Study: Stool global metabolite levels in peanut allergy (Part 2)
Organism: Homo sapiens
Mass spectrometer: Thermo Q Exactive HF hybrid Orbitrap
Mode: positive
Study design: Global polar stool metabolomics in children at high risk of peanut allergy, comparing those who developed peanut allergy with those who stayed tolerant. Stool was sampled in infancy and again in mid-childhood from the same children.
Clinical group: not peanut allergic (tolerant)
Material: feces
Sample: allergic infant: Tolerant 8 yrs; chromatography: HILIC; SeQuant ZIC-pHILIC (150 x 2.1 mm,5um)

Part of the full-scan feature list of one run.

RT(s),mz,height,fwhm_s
311,255.0969,2.1e5,28
311,263.1040,2.1e5,37
311,192.0951,1.8e5,20
311,377.1937,1.7e5,26
311,257.1120,1.5e5,21
311,283.1091,1.4e5,26
311,278.1587,1.4e5,56
311,268.1169,1.4e5,38
312,195.0656,7.6e5,21
312,246.1709,3.6e5,26
312,237.0877,3.2e5,32
312,125.0713,2.3e5,14
312,204.1429,2.1e5,19
312,70.0659,2.0e5,21
312,314.1823,1.7e5,36
312,212.1035,1.5e5,24
312,280.1165,1.4e5,11
314,255.1440,3.0e5,21
314,226.0715,2.4e5,24
314,272.1253,2.2e5,19
314,190.1440,2.2e5,10
314,314.1793,1.9e5,34
314,140.0823,1.9e5,18
314,226.1079,1.5e5,16
314,283.1064,1.4e5,41
315,113.0714,5.2e5,12
315,255.1462,2.8e5,22
315,140.0706,1.7e5,14
315,142.0981,1.6e5,17
317,306.2435,5.6e5,34
317,198.0765,3.1e5,30
317,217.1185,2.6e5,11
317,192.0689,2.6e5,11
317,281.1508,1.9e5,57
317,252.1100,1.9e5,22
317,251.1038,1.4e5,25
317,238.1190,1.4e5,28
318,195.1231,7.6e5,20
318,245.1498,7.5e5,30
318,224.1034,5.4e5,21
318,393.1750,2.8e5,34
318,124.0153,2.6e5,13
318,143.0707,2.6e5,22
318,115.0396,2.4e5,21
318,252.1080,2.3e5,29
318,241.1172,2.1e5,35
318,280.1176,1.9e5,40
318,80.0634,1.7e5,17
318,263.1015,1.7e5,42
318,144.0659,1.6e5,34
318,194.1178,1.5e5,14
318,285.1431,1.5e5,34
318,139.0506,1.4e5,20
318,228.0697,1.4e5,33
318,196.0608,1.4e5,14
319,245.1503,7.2e5,12
319,151.0618,6.6e5,11
319,299.1334,2.3e5,33
319,216.1234,2.3e5,35
319,85.0290,1.9e5,19
319,213.0871,1.5e5,24
319,192.1233,1.5e5,26
319,247.1300,1.4e5,16
321,113.0602,2.1e5,45
321,213.0991,1.4e5,40
322,235.1197,5.4e5,13
322,206.0930,2.9e5,22
322,217.1551,2.7e5,30
322,213.1238,2.4e5,32
322,304.2984,2.4e5,60
322,299.1306,2.4e5,41
322,130.0868,2.2e5,24
322,388.2157,2.2e5,34
322,232.0866,2.1e5,22
322,241.1192,1.9e5,45
322,280.1403,1.4e5,25
322,230.1395,1.4e5,21
322,112.0762,1.4e5,23
322,274.1755,1.4e5,13
323,162.0764,6.9e5,29
323,248.1485,6.0e5,20
323,300.3413,6.0e5,4
323,240.1240,1.7e5,44
323,364.2670,1.3e5,24
325,242.1144,4.7e5,37
325,184.0973,3.4e5,30
325,140.0710,2.6e5,32
325,211.1081,2.5e5,14
325,126.0440,2.1e5,22
325,171.1496,2.0e5,46
325,285.1459,1.8e5,31
325,230.1398,1.5e5,34
325,80.0370,1.5e5,18
326,393.1712,2.9e5,34
326,388.2198,2.5e5,30
326,230.1590,1.9e5,46
326,214.0479,1.8e5,11
326,280.1375,1.5e5,28
326,125.0369,1.4e5,20
326,262.1289,1.4e5,26
